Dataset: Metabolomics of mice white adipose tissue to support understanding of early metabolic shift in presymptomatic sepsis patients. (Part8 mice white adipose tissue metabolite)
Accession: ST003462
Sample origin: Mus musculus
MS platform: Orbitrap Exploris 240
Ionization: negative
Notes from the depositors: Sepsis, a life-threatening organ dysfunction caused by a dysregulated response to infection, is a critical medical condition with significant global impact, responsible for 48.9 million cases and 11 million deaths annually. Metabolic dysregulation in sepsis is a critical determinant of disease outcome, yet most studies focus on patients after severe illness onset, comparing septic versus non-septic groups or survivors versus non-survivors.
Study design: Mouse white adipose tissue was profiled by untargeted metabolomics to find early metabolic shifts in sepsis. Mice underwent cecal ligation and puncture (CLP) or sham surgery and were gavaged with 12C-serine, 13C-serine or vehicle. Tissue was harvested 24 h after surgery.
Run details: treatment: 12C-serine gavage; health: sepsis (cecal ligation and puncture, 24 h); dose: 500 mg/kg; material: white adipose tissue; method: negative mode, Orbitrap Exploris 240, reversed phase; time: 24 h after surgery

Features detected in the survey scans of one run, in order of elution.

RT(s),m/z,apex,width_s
540,233.890,4.5e4,10
540,323.169,4.2e4,11
540,358.841,4.0e4,11
540,209.919,3.8e4,9
540,793.691,3.7e4,6
540,309.857,3.6e4,20
540,237.959,3.5e4,5
540,184.890,3.4e4,10
540,187.097,3.4e4,6
540,119.033,3.4e4,17
540,778.711,3.3e4,6
540,538.826,3.2e4,12
540,221.843,3.2e4,10
541,157.863,3.7e4,7
541,156.895,3.4e4,10
541,182.902,3.1e4,9
541,766.696,3.1e4,9
541,271.874,3.0e4,12
541,159.887,3.0e4,4
541,136.906,2.8e4,6
541,187.842,2.8e4,5
541,308.864,4.3e4,32
541,556.720,3.9e4,62
541,87.925,3.9e4,5
541,330.899,2.8e4,12
541,343.893,2.7e4,4
542,212.921,4.7e4,14
542,89.941,3.0e4,9
543,756.741,3.3e4,5
543,126.874,3.3e4,15
543,176.949,3.0e4,5
543,398.072,1.1e5,3
543,672.780,4.0e4,15
543,541.824,3.5e4,12
543,394.817,3.3e4,14
543,174.865,2.9e4,3
544,418.130,1.5e5,4
544,400.069,7.8e4,3
544,102.934,7.6e4,4
544,421.188,6.4e4,3
544,293.179,5.5e4,7
544,199.887,4.9e4,37
544,384.873,4.5e4,11
544,438.178,4.4e4,3
544,498.105,4.2e4,3
544,484.135,4.1e4,4
544,499.130,3.6e4,3
544,365.884,3.5e4,5
544,285.207,3.4e4,3
544,860.679,2.7e4,9
544,514.149,1.4e5,4
544,489.175,5.8e4,3
544,480.140,5.3e4,4
544,510.082,4.8e4,3
544,505.245,4.7e4,3
544,490.169,4.3e4,3
544,492.167,4.3e4,3
544,171.947,3.3e4,7
544,444.879,3.2e4,3
544,214.926,2.9e4,7
544,126.905,2.7e4,5
545,482.138,1.3e5,5
545,738.023,8.1e4,4
545,417.208,7.4e4,3
545,383.221,6.6e4,3
545,550.125,6.0e4,3
545,593.099,5.1e4,3
545,155.897,5.0e4,213
545,518.163,4.4e4,3
545,240.855,3.5e4,5
545,404.954,3.2e4,7
545,442.167,3.0e4,4
545,209.928,2.7e4,6
546,434.137,6.1e4,4
546,191.932,6.0e4,27
546,508.135,5.8e4,3
546,455.188,5.5e4,7
546,508.086,4.4e4,3
546,744.784,4.1e4,12
546,189.940,3.0e4,10
546,179.903,2.9e4,13
546,330.827,2.8e4,10
546,466.796,2.7e4,9
546,338.874,5.0e4,31
546,83.931,3.7e4,3
546,385.163,3.0e4,6
547,102.933,7.7e4,3
547,294.953,4.1e4,25
547,305.870,4.1e4,25
547,87.925,3.8e4,8
547,275.879,3.3e4,7
547,221.843,2.8e4,7
548,557.870,3.4e4,22
548,522.192,1.1e5,4
548,555.227,6.4e4,3
548,524.188,6.1e4,3
548,147.939,3.7e4,50
549,147.942,3.4e4,10
549,481.793,3.2e4,4
549,518.830,3.1e4,6
550,164.895,2.6e4,7
550,219.951,8.9e4,28
550,539.825,3.8e4,27
550,450.842,3.6e4,5
550,223.951,3.2e4,7
550,403.849,3.0e4,11
550,159.887,2.8e4,6
551,635.145,6.5e4,3
551,200.859,6.4e4,11
551,241.914,6.2e4,5
551,410.812,4.5e4,18
551,402.867,4.4e4,29
551,302.874,4.0e4,35
551,474.193,3.4e4,15
551,124.891,3.3e4,6
551,678.797,3.1e4,13
551,89.941,3.0e4,6
552,506.204,1.4e5,4
552,557.202,1.2e5,4
552,567.157,6.3e4,3
552,271.228,4.1e4,6
552,766.696,3.4e4,11
552,406.862,2.9e4,15
552,182.902,2.8e4,9
552,416.150,3.8e4,6
553,219.845,5.3e4,78
553,318.798,4.5e4,66
553,283.856,4.2e4,22
553,146.884,3.6e4,5
554,266.896,4.4e4,12
554,262.858,4.3e4,7
554,251.938,3.7e4,8
554,203.074,3.6e4,24
554,327.906,3.4e4,8
554,489.825,4.8e4,12
554,216.870,4.4e4,4
554,152.978,3.2e4,5
555,461.178,5.7e4,3
555,436.046,4.2e4,3
555,288.936,3.9e4,35
555,479.106,3.1e4,3
555,507.876,2.7e4,9
556,373.204,1.3e5,3
556,699.963,1.0e5,3
556,418.130,9.6e4,4
556,510.133,9.3e4,5
556,520.162,8.4e4,5
556,431.107,6.7e4,4
556,402.066,5.6e4,4
556,496.790,3.8e4,36
556,482.100,3.6e4,3
556,339.839,2.8e4,5
556,480.103,1.1e5,4
556,434.049,7.5e4,4
556,470.074,7.1e4,4
556,564.061,6.3e4,3
556,447.092,5.4e4,4
556,141.936,4.7e4,7
556,617.767,4.3e4,26
556,476.089,4.0e4,3
556,701.960,3.9e4,3
556,452.108,3.2e4,3
556,582.881,2.8e4,9
557,260.917,4.8e4,45
557,472.071,4.6e4,3
557,231.871,4.0e4,70
557,414.851,3.5e4,14
558,117.000,3.7e4,40
558,250.145,8.5e4,3
558,669.749,5.1e4,86
558,394.817,4.2e4,8
558,126.874,3.8e4,16
558,384.874,3.0e4,8
559,223.902,1.2e5,23
559,371.292,7.0e4,3
559,102.933,6.6e4,13
559,306.908,2.9e4,14
560,474.781,4.4e4,33
560,756.740,2.9e4,14
560,218.952,3.9e4,5
560,264.889,3.3e4,7
560,488.781,3.1e4,5
560,257.906,2.7e4,5
560,285.853,2.7e4,5
561,358.841,4.3e4,19
561,515.823,4.1e4,18
561,690.750,3.9e4,24
561,171.947,3.9e4,10
561,474.193,3.8e4,3
561,778.711,3.4e4,12
561,165.894,3.3e4,5
561,678.797,3.0e4,11
561,321.872,2.9e4,7
562,206.855,5.5e4,68
562,598.854,4.9e4,104
562,544.819,4.0e4,37
562,530.792,3.4e4,15
562,343.893,3.4e4,10
562,240.855,2.9e4,3
562,314.848,2.8e4,10
